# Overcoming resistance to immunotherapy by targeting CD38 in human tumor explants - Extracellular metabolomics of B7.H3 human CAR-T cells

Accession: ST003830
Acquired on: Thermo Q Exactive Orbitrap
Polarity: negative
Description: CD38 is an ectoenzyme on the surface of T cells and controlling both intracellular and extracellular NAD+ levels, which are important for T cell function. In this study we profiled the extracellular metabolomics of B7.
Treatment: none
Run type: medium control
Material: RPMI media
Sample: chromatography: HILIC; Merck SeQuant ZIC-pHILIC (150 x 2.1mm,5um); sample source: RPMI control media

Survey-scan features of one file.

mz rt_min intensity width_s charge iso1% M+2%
474.172 4.36 6.6e5 18 1 23 -
464.121 4.36 5.1e5 31 - - -
685.203 4.36 4.9e5 28 1 46 -
96.009 4.36 3.0e5 35 - - -
482.158 4.36 2.4e5 14 - - -
141.067 4.38 1.7e6 18 1 8 -
184.061 4.38 3.4e5 81 - - -
155.035 4.38 2.6e5 76 - - -
137.072 4.40 2.2e6 5 - - -
345.065 4.40 5.0e5 9 - - -
215.056 4.40 3.8e5 25 - - -
396.960 4.40 2.5e5 28 - - -
477.099 4.40 2.5e5 16 - - -
360.156 4.44 3.4e5 47 - - -
277.017 4.46 1.3e6 8 1 11 -
228.138 4.46 5.4e5 41 - - -
369.046 4.46 2.4e5 10 - - -
73.029 4.48 2.6e6 5 - - -
329.094 4.48 1.0e6 52 - - -
408.105 4.48 7.0e5 10 1 18 -
188.062 4.48 6.3e5 49 - - -
706.213 4.48 4.0e5 15 - - -
240.085 4.48 3.7e5 33 - - -
87.009 4.49 1.3e6 25 - - -
144.103 4.49 6.0e5 20 - - -
725.195 4.49 5.4e5 38 1 43 -
389.058 4.49 5.4e5 57 1 25 -
307.140 4.49 3.3e5 20 - - -
164.035 4.49 3.1e5 15 - - -
137.072 4.51 2.7e6 39 1 9 -
220.107 4.51 2.9e5 41 - - -
188.986 4.51 2.5e5 15 - - -
107.036 4.53 1.7e6 5 - - -
353.049 4.53 1.5e6 5 - - -
132.056 4.53 1.1e6 3 - - -
145.052 4.53 8.6e5 5 - - -
211.024 4.53 6.5e5 13 - - -
148.051 4.53 5.5e5 6 - - -
131.036 4.53 5.2e5 5 - - -
163.062 4.53 4.9e5 5 - - -
132.012 4.53 4.0e5 24 - - -
263.097 4.53 4.0e5 48 - - -
118.041 4.53 3.1e5 9 - - -
351.077 4.53 2.9e5 37 - - -
543.109 4.55 1.3e6 16 1 29 -
307.097 4.55 9.7e5 56 - - -
197.076 4.55 6.3e5 39 - - -
177.040 4.55 6.1e5 30 - - -
465.181 4.55 3.3e5 28 - - -
479.160 4.55 2.7e5 22 - - -
112.047 4.57 2.9e5 6 - - -
219.051 4.61 3.5e5 39 - - -
112.055 4.61 2.8e5 9 - - -
115.070 4.63 1.3e6 13 - - -
169.014 4.63 6.0e5 31 - - -
146.082 4.63 3.9e5 37 - - -
135.030 4.63 3.4e5 30 - - -
236.092 4.65 1.1e6 36 - - -
227.019 4.65 1.1e6 25 - - -
391.014 4.65 6.0e5 25 - - -
269.030 4.65 5.4e5 26 - - -
315.035 4.65 5.2e5 29 - - -
244.054 4.65 3.1e5 22 - - -
288.044 4.67 1.1e6 25 1 15 -
145.014 4.67 1.0e6 24 - - -
147.045 4.67 8.7e5 6 - - -
99.009 4.67 7.4e5 24 - - -
113.048 4.67 4.6e5 13 - - -
183.029 4.67 4.4e5 29 - - -
433.062 4.67 3.1e5 17 - - -
139.003 4.67 2.9e5 22 - - -
218.054 4.67 2.6e5 33 - - -
199.072 4.67 2.5e5 17 - - -
443.063 4.69 5.4e5 9 - - -
499.138 4.69 4.4e5 21 - - -
309.022 4.69 4.3e5 22 - - -
333.063 4.69 4.0e5 16 - - -
183.006 4.69 3.0e5 17 - - -
151.003 4.71 8.1e5 26 - - -
210.040 4.71 7.4e5 18 - - -
243.050 4.72 2.5e6 25 - - -
509.077 4.72 1.6e6 21 - - -
115.003 4.72 1.2e6 29 - - -
399.023 4.72 1.1e6 16 - - -
85.029 4.72 1.0e6 21 - - -
176.028 4.72 8.0e5 25 - - -
477.052 4.72 7.6e5 21 - - -
155.002 4.72 3.4e5 17 - - -
374.087 4.74 7.2e5 56 - - -
628.183 4.74 4.5e5 21 - - -
235.072 4.74 2.8e5 14 - - -
168.077 4.76 2.4e5 22 - - -
463.084 4.78 6.8e5 20 - - -
165.040 4.78 5.7e5 23 - - -
228.136 4.78 3.0e5 40 - - -
574.143 4.78 3.0e5 16 - - -
307.093 4.80 1.4e6 56 - - -
80.012 4.80 5.1e5 195 - - -
228.115 4.80 4.7e5 37 - - -
312.108 4.80 4.3e5 11 - - -
